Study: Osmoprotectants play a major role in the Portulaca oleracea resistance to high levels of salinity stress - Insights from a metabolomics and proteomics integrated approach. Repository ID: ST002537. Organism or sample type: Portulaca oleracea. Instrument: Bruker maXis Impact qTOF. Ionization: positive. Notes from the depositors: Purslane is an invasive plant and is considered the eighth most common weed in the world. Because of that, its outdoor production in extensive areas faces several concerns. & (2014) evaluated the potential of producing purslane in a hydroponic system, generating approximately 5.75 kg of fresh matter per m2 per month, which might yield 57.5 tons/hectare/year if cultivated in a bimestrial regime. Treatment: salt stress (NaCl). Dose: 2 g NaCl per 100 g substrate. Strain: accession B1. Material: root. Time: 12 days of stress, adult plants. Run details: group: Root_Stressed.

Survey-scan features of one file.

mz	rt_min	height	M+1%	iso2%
471.8	16.81	1.6e3	-	-
836.3	16.82	8.6e2	-	-
868.1	16.82	8.4e2	-	-
327.2	16.83	1.3e3	-	-
855.8	16.84	1.5e3	-	-
700.8	16.84	9.9e2	-	-
954.7	16.86	1.0e3	-	-
809.6	16.86	9.9e2	-	-
720.2	16.86	9.0e2	-	-
810.7	16.87	1.6e3	-	-
297.2	16.87	8.6e2	-	-
482.4	16.87	8.5e2	-	-
876.8	16.88	2.1e3	38	-
491.8	16.88	8.6e2	-	-
924.8	16.89	1.1e3	-	-
301.2	16.89	8.9e2	-	-
294.9	16.90	2.5e3	-	-
301.1	16.90	1.0e3	-	-
837.8	16.91	1.1e3	-	-
880.7	16.91	2.1e3	-	-
836.7	16.91	1.2e3	-	-
367.1	16.91	1.2e3	-	-
324.2	16.92	1.4e3	-	-
758.9	16.92	1.1e3	-	-
739.5	16.92	8.2e2	-	-
369.3	16.93	1.0e3	-	-
430.9	16.93	8.8e2	-	-
293.2	16.94	1.0e3	-	-
881.7	16.94	8.4e2	-	-
810.7	16.95	1.9e3	-	-
897.7	16.95	1.7e3	-	-
362.9	16.95	1.3e3	-	-
378.9	16.95	8.8e2	-	-
289.2	16.96	2.0e3	-	-
664.5	16.96	9.6e2	-	-
824.8	16.97	1.0e3	-	-
700.5	16.98	9.0e2	-	-
327.2	16.99	1.1e3	-	-
362.9	16.99	1.0e3	-	-
758.9	16.99	9.3e2	-	-
505.9	16.99	8.2e2	-	-
810.8	17.00	1.8e3	-	-
831.7	17.00	1.1e3	-	-
912.8	17.00	1.0e3	60	-
722.5	17.00	8.3e2	-	-
301.1	17.01	1.0e3	-	-
424.9	17.01	9.2e2	-	-
780.6	17.01	8.8e2	-	-
383.4	17.02	1.2e3	-	-
836.8	17.04	2.1e3	-	-
327.1	17.04	1.1e3	-	-
898.8	17.04	1.1e3	-	-
433.3	17.04	1.0e3	-	-
816.9	17.04	8.4e2	-	-
513.8	17.05	1.2e3	-	-
489.8	17.05	1.1e3	-	-
926.2	17.05	8.5e2	-	-
778.2	17.06	9.9e2	-	-
867.6	17.06	9.2e2	-	-
458.2	17.06	8.4e2	-	-
817.7	17.07	9.0e2	-	-
832.7	17.07	8.4e2	-	-
811.8	17.08	1.4e3	-	-
841.7	17.09	9.6e2	-	-
836.8	17.10	1.9e3	-	-
777.9	17.10	8.5e2	-	-
369.3	17.11	9.9e2	-	-
301.0	17.11	9.3e2	-	-
810.1	17.11	8.6e2	-	-
897.7	17.11	8.3e2	-	-
307.2	17.11	2.4e3	-	-
838.6	17.11	1.1e3	-	-
923.0	17.12	1.0e3	-	-
855.7	17.12	8.9e2	-	-
327.2	17.13	1.1e3	-	-
809.6	17.13	1.1e3	-	-
858.7	17.13	1.1e3	-	-
897.1	17.14	1.1e3	-	-
824.8	17.16	1.1e3	-	-
836.8	17.16	1.8e3	77	-
896.7	17.17	1.7e3	-	-
810.7	17.17	1.5e3	-	-
857.7	17.17	1.3e3	-	-
923.7	17.18	1.3e3	-	-
907.8	17.18	8.3e2	-	-
778.2	17.19	1.0e3	-	-
808.7	17.19	9.4e2	-	-
720.2	17.19	8.7e2	-	-
294.9	17.20	2.3e3	-	-
362.9	17.20	1.2e3	-	-
327.2	17.20	1.1e3	-	-
897.7	17.21	9.6e2	-	-
867.6	17.21	8.4e2	-	-
905.8	17.22	1.8e3	81	-
700.8	17.23	1.1e3	-	-
301.1	17.23	9.6e2	-	-
817.7	17.24	9.7e2	-	-
925.7	17.24	9.4e2	-	-
369.3	17.25	9.7e2	-	-
758.9	17.26	1.0e3	-	-
